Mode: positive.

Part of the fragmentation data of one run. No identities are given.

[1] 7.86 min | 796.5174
strong (>30%): 796.5163
medium (5-30%): 792.5554 794.5363 793.5596 794.0357
weak (<5%): 133.0841 89.0583 117.0897 177.1129 341.3409 792.6229 508.2842 774.5336 157.0818 353.2547 679.5386 792.9462 626.8869

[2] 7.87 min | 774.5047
strong (>30%): 774.5032
medium (5-30%): 772.0258 772.5292
weak (<5%): 177.1113 221.1396 133.0832 763.5128 89.0580 265.1718 741.4954 124.0824 353.2193 341.3437 429.2101 429.3907 649.3968 770.5729 155.0992 219.1215 325.2701 385.3657 742.4941

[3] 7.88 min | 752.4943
strong (>30%): 752.4904
medium (5-30%): 748.5251 750.5209 749.5344
weak (<5%): 750.0198 133.0837 287.1774 177.1127 221.1371 265.1620 749.5879 89.0555 144.0740 243.1542 626.8432 741.4888 87.0511 197.2219 428.7676 117.0923 742.5049 549.8190

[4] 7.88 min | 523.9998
strong (>30%): 523.9993
medium (5-30%): 89.0598
weak (<5%): 124.0786 155.0953 102.0677 199.1160 166.0849 177.1079 221.1287 144.0693 503.3396 117.0891 498.8291 208.1284 277.0988 232.1192 294.8229 251.1200 414.3150 468.3822 522.3244 209.1118

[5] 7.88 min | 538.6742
strong (>30%): 538.6744
medium (5-30%): 155.0984 144.0724
weak (<5%): 243.1207 166.0865 377.2226 531.3537 89.0587 395.2911 235.7956 102.0667 313.2755 178.1275 210.1193 349.2348 190.1214 271.1511 359.1681 505.3285 358.2757 130.0941 379.2242

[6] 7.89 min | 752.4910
strong (>30%): 752.4901
medium (5-30%): 750.5145 750.0144 748.5296
weak (<5%): 749.5294 133.0854 89.0591 287.1744 221.1387 117.0918 741.4970 199.1190 741.9881 177.1111 309.1946 239.1510

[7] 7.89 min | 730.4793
strong (>30%): 730.4763
medium (5-30%): 728.5001 89.0581 727.9967
weak (<5%): 177.1133 133.0867 117.0891 102.0652 221.1395 155.0977 362.2215 287.1880 141.1622 341.3393 80.0502 287.6948 333.1976 485.2910 727.7912 196.1413 655.4894 265.1563

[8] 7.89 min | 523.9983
strong (>30%): 524.0002
medium (5-30%): 177.1174
weak (<5%): 210.1140 188.1015 133.0839 455.7361 166.0909 192.0757 421.2382 507.3059 481.2748 89.0583 354.3208 522.3148 399.8031 144.0715 267.8369 232.1216 300.8250 331.1810 480.3441 271.2607

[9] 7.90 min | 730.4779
strong (>30%): 730.4761
medium (5-30%): 727.9979 728.4995
weak (<5%): 177.1093 89.0582 221.1387 133.0843 199.1229 341.3473 719.4868 155.0979 727.4905 309.1956 312.2988 719.9833 604.3911 243.1457 253.2928 85.0985 593.3384 90.0613 287.1796

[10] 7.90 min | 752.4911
strong (>30%): 752.4896
medium (5-30%): 748.5261 750.0037 750.5161
weak (<5%): 749.5276 89.0577 177.1132 133.0833 741.9857 243.1543 265.1584 715.9543 576.3374 741.5050 258.1813 312.1848 123.0390 190.1235 287.1829 385.3658 314.2466 380.2758

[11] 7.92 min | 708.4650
strong (>30%): 708.4629
medium (5-30%): 705.9839
weak (<5%): 705.5034 706.4855 177.1107 133.0852 704.5092 89.0591 697.4757 221.1383 243.1534 175.0967 287.1770 265.1643 697.9646 303.2559

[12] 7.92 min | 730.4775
strong (>30%): 730.4763
medium (5-30%): 727.9955
weak (<5%): 728.4997 133.0843 89.0587 177.1113 720.5117 719.9942 221.1395 719.4971 87.0432 144.0716 341.3346 708.9799 377.2144 243.1524 210.1199 385.3677 280.8244 336.7602 709.4763 728.2593

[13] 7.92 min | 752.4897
strong (>30%): 752.4885
medium (5-30%): 748.5300 750.5212
weak (<5%): 749.5260 750.0061 221.1404 133.0858 708.4651 243.1445 177.1131 686.4355 749.4651 573.4172 741.5584 463.2460 303.1515 449.2533 743.0361 101.0956 612.3354 560.8368 686.9532

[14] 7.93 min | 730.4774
strong (>30%): 730.4765
medium (5-30%): 728.4999 728.0058
weak (<5%): 89.0585 133.0849 221.1333 719.9933 686.4504 177.1126 243.1499 385.3615 124.0808 686.9451 719.4803 380.2839 87.0462 697.9702 686.9116 720.4844 697.4749 430.2467 389.2552

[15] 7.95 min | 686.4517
strong (>30%): 686.4497
medium (5-30%): 683.9733
weak (<5%): 684.4750 265.1635 133.0832 177.1110 199.1222 89.0592 675.4550 341.3415 221.1379 80.0535 309.1895 675.9709 312.3037 166.0917 676.4739 560.3363

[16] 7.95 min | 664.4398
strong (>30%): 664.4372
weak (<5%): 661.4750 661.9554 662.4736 133.0842 177.1121 660.4651 653.4393 243.1530 538.3347 184.0761 221.1352 653.9421 199.1219 265.1559 341.3444 89.0594 155.1014 87.0429 333.1866 662.5607 253.2917

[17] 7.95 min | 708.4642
strong (>30%): 708.4633
weak (<5%): 706.4806 705.9817 705.4974 704.5082 89.0586 133.0851 177.1095 199.1214 665.4378 221.1372 697.4709 265.1653 342.2034 664.4370 675.4527 697.9700 341.3440 243.1538 441.2695 582.3600 582.8394

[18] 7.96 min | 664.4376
strong (>30%): 664.4369
medium (5-30%): 662.4623
weak (<5%): 661.9570 661.4743 133.0865 177.1132 199.1250 89.0585 653.4451 221.1358 265.1653 243.1566 660.4591 653.9399 155.1002 325.2620

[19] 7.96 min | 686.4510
strong (>30%): 686.4499
weak (<5%): 683.9693 684.4752 133.0869 177.1120 89.0585 653.9402 265.1643 675.4582 341.3497 221.1359 199.1292 87.0444 243.1506 102.0674 134.0867 155.0987 676.4644 210.1252 254.1357 380.2931 85.0982

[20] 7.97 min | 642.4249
strong (>30%): 642.4245
weak (<5%): 640.4479 639.9464 133.0849 177.1119 89.0578 631.4401 221.1386 199.1221 631.9280 265.1613 243.1539 385.3662 124.0793 309.6909 341.3377

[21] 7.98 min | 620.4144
strong (>30%): 620.4114
medium (5-30%): 540.0045 245.9360 477.9893 475.9934 558.0169 393.9709 247.9305 331.9559 455.9872 289.9442 177.1123 243.9411 287.9446 246.9227 541.0101 415.9731 617.4541 267.9413 413.9738
weak (<5%): 89.0582 351.9583

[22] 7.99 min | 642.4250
strong (>30%): 642.4239
medium (5-30%): 639.9441
weak (<5%): 640.4509 177.1103 133.0864 89.0576 221.1378 199.1202 631.4354 243.1501 155.0987 631.9354 505.2940 254.1394

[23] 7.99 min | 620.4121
strong (>30%): 620.4109
medium (5-30%): 540.0054 331.9535
weak (<5%): 245.9359 393.9722 558.0165 287.9460 618.4443 477.9841 269.9368 351.9603 475.9911 247.9327 289.9427 413.9750 617.9305 455.9856 617.4438 267.9395 243.9394 329.9554 291.9344

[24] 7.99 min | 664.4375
strong (>30%): 664.4365
weak (<5%): 661.9605 662.4564 653.4412 89.0586 661.4714 133.0854 177.1118 243.1498 620.3956 631.4338 653.9532 660.4736 227.1261 178.1102 631.9304 620.9044 636.0027 131.0700 232.1384 661.3945 175.0945

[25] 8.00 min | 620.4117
strong (>30%): 620.4117
medium (5-30%): 540.0054
weak (<5%): 558.0170 477.9894 617.9355 618.4440 393.9700 475.9932 331.9554 287.9447 133.0844 269.9368 455.9883 413.9788 289.9408 245.9360 351.9584 177.1126 415.9713 411.9818 89.0587 247.9298

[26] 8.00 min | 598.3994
strong (>30%): 598.3972
weak (<5%): 89.0578 133.0846 177.1125 221.1374 596.4268 312.2912 587.4115 341.3451 254.1380 588.4153 85.1001 595.9257 199.1247 144.0740 461.7696 589.3908 210.1179 232.1280

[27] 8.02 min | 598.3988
strong (>30%): 598.3978
weak (<5%): 177.1125 596.4194 595.9166 89.0592 133.0851 587.4044 587.9042 155.0988 243.1550 199.1228 221.1348 588.4099 341.3391

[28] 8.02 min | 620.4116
strong (>30%): 620.4100 540.0043
medium (5-30%): 477.9881 393.9712 558.0146 331.9538 287.9478 245.9365 475.9945 413.9774 246.9191 455.9882 247.9326
weak (<5%): 415.9716 267.9426 290.9284 269.9355 289.9433 243.9415 309.9538 351.9611 541.0154

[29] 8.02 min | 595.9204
strong (>30%): 595.9126 177.1128 587.9073 199.1243 89.0582
medium (5-30%): 587.4041 232.1254 421.2354 461.2707 276.1574 336.2505 574.9553 254.2406 588.4105 155.0992 80.0491 593.4528 222.1358 133.0763 253.2889 141.1626 385.3732

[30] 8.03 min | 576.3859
strong (>30%): 576.3841
weak (<5%): 177.1112 133.0848 573.9077 89.0588 155.0970 574.4025 565.4011 221.1370 199.1295 565.9047 573.4224 439.2521 573.3757 336.2607 124.0793 341.3468 265.1656 146.0988 254.1490

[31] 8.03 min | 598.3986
strong (>30%): 598.3970
weak (<5%): 133.0869 595.9229 89.0573 596.4134 243.1506 177.1110 221.1402 265.1599 166.0892 188.1017 587.3961 102.0656 219.1223 402.7993 297.3248 325.2802 461.1511 493.9727

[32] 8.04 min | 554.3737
strong (>30%): 554.3721
medium (5-30%): 89.0593 133.0868
weak (<5%): 199.1284 177.1084 543.3873 221.1345 254.1437 309.1836 99.1191 358.7834 102.0609 298.3244 385.3720 428.2596 155.0971 494.1516 183.1995 395.7552 190.1237 334.7693 273.1276

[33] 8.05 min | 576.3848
strong (>30%): 576.3850
weak (<5%): 574.4114 177.1120 573.9074 133.0858 565.3939 221.1366 199.1297 89.0602 565.8893 124.0812 188.1021 155.0992 298.1679

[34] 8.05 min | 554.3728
strong (>30%): 554.3724
weak (<5%): 177.1127 133.0853 80.0546 543.3815 89.0580 551.8915 254.1376 188.1013 417.2406 232.1317 428.2662 543.8758 175.0959 239.1484 552.3615 265.1541 543.9192 90.0642 87.0428 221.1345 144.0735

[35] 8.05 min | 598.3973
strong (>30%): 598.3964
weak (<5%): 596.4217 177.1129 133.0866 595.9191 221.1367 199.1218 155.1022 508.3639 244.1622 89.0579 552.5850 595.1001 554.3766 341.3394 85.1002 409.2046 211.1197 464.8455 175.0961 532.3435

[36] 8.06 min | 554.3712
strong (>30%): 554.3715
weak (<5%): 89.0585 543.3817 133.0882 177.1131 543.8829 417.2424 551.9127 552.4014 155.0973 199.1236 166.0860 124.0779 221.1423 395.2283 551.3901 550.9282 253.2952 186.1223 188.1015 169.1975

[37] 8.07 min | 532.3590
strong (>30%): 532.3579
weak (<5%): 177.1085 89.0585 221.1365 133.0842 395.2308 102.0645 199.1251 188.1043 529.8821 521.3598 241.1359 395.7313 85.1016 87.0431 114.1366 210.1085 232.1263 358.2639 146.0913 166.0825 219.0751

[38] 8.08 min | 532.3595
strong (>30%): 532.3582
weak (<5%): 89.0583 199.1238 133.0844 177.1105 155.0979 90.0628 146.0921 521.8723 406.2534 395.2304 333.1797 521.3616 102.0824 210.1212 530.3706 529.4175 141.1603 184.2072 395.7271 243.1452 415.0190

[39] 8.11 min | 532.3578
strong (>30%): 532.3598
weak (<5%): 89.0584 133.0833 199.1235 529.8812 254.1381 178.1162 325.2729 211.1211 395.2087 314.7470 395.7513 521.8584 188.1001 197.1363 276.1627 195.1169 292.7293 395.7176 517.9794 522.3987 390.3082

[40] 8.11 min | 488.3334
strong (>30%): 488.3328
medium (5-30%): 155.0988 133.0849
weak (<5%): 89.0586 177.1057 80.0488 221.1370 302.1449 463.2549 265.1603 353.1914 190.1254 477.5341 478.3446 80.9478 85.0998 283.1159 283.2672 82.9439 164.1040 168.1107 188.0977

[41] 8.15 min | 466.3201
strong (>30%): 466.3176
medium (5-30%): 89.0608 199.1239 133.0840 155.0907 127.1497
weak (<5%): 102.0667 463.3782 146.0937 85.1003 180.1611 463.8125 149.0975 427.3444 308.7463 385.3634 253.1583 428.3371 397.9973 463.4162 448.3457

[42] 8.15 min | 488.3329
strong (>30%): 488.3310
weak (<5%): 133.0847 89.0575 485.3859 177.1107 287.7039 80.0535 485.5905 486.3597 221.1516 351.2059 444.1409 340.3157 188.0906 169.1970 305.8381 286.1274 398.1608 405.1666 482.2630 309.0151

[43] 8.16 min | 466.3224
strong (>30%): 466.3175
medium (5-30%): 463.4256 89.0619 310.3117 155.1030 80.0548 447.3651 87.0401 352.7833 179.1111
weak (<5%): 199.1320 249.1477 113.0683 218.8644 142.0688 267.8488 365.1453 411.3678 464.3583

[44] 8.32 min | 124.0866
strong (>30%): 124.0858
weak (<5%): 107.0586

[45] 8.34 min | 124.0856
strong (>30%): 124.0854
weak (<5%): 83.0557 95.0577

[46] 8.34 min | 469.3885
strong (>30%): 469.3882
medium (5-30%): 466.5328 435.8347 372.7599 171.0110 169.1024 180.9140 203.0509 245.1511 284.8148 406.8277 217.1550
weak (<5%): 455.3658 335.0810 451.8016 402.7502

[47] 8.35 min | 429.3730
strong (>30%): 429.3747
medium (5-30%): 411.3590 427.3010 217.1600 136.0789 229.1521 161.0900 175.1093 81.0717 248.2406 159.0800 163.1461 367.3250
weak (<5%): 147.0305 270.1956 409.3377 201.1525 169.0985 364.0761 243.1709 271.1904 97.0990

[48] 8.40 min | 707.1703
strong (>30%): 707.1675
medium (5-30%): 355.0627 224.0495 244.9448 269.8902 532.8914 345.0154 240.8855 385.0230 146.0743 677.9799 367.1453 445.1191 190.9008 545.4124 703.4816 705.5427 370.7347 396.1317 704.5118 423.2720 589.4730

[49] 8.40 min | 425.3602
strong (>30%): 425.3630
medium (5-30%): 121.1002 411.3656 159.1192 147.1161 157.0959 135.1246 203.1359 163.1104 201.1615 207.0033 145.1026 247.2416 227.0263 175.1142 185.1349 211.1428 260.2430 423.3162 275.2778 313.2523 393.3474

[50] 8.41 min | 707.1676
strong (>30%): 707.1694
medium (5-30%): 373.0935
weak (<5%): 223.0583 446.1167 358.0711 257.8257 302.1604 215.1379 291.2201 644.0107 274.8241 420.3245 279.2293 338.9960 256.0774 211.0074 633.1251 208.0289 425.2887 269.0008 337.1028 359.0231

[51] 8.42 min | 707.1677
strong (>30%): 707.1694
weak (<5%): 300.0638 375.3188 621.9316 101.0673 199.0942 356.0628 371.1000 228.0444 233.1013 428.3334 268.0081 214.9870 225.0638 245.8817 449.1024 310.0013 382.9996 421.3518 439.2413 529.6312 151.0721

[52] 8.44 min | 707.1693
strong (>30%): 707.1730
medium (5-30%): 227.0211 223.0673 448.1298 705.4872
weak (<5%): 262.8339 431.0798 281.0571 301.0511 590.6841 645.0217 661.0920 284.8087 537.0851 622.0072 340.7758 371.1110 472.3029 685.9841 162.9070 192.0065 357.0536

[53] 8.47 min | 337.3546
strong (>30%): 199.1198 88.0739 322.3242 308.8982 211.0661 111.0658 95.0833 335.2413 284.2950 134.9999 149.1309 107.0877 172.0804 215.1135

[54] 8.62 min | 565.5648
strong (>30%): 565.5604 282.2844
medium (5-30%): 310.3149 563.3774 311.3173 328.3461 281.2946 239.0040 283.2869 80.9471 405.2460 563.4231
weak (<5%): 117.0863 133.0867 279.1629 423.3430 233.1756 327.3346 132.9785 300.1219 111.1114 312.3171

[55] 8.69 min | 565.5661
strong (>30%): 565.5706 310.3106 282.2817
medium (5-30%): 327.3350 299.3008 309.3280 311.3121 283.2801 284.2823 281.2888 312.3141
weak (<5%): 328.3387 545.0587 242.8666 527.6525 342.7639 284.8189 563.9133 158.9822 330.7785 175.1342 376.1054

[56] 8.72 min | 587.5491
strong (>30%): 587.5533
medium (5-30%): 586.0486 558.0071 133.1016 411.3638 585.9951 320.0020 353.2679 82.9443 203.0627
weak (<5%): 166.1276 251.1362 423.3597 496.0082 258.8836 585.4461 336.9508 540.0087 158.1031 331.9921 416.8766 518.1331

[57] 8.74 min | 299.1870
strong (>30%): 253.1739 283.1725 250.9822 242.1286 283.2142 184.8857 297.2374 214.1404

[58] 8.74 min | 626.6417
strong (>30%): 623.0345 624.0353
medium (5-30%): 541.0082 559.0172 622.0309
weak (<5%): 247.9336 190.9004 478.9828 540.0062 254.9283

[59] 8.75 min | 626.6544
strong (>30%): 623.0322 624.0316
medium (5-30%): 625.0378 245.9313 290.9335
weak (<5%): 414.9821 478.9977 622.0248 243.9365 541.0065

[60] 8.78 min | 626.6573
strong (>30%): 623.0337 624.0362
medium (5-30%): 541.0137 625.0389 190.9014 351.9598 394.9712 393.9711 227.9298 539.9984 245.9443
weak (<5%): 252.9252 476.9866 229.9205 475.9918 456.9980 247.9285
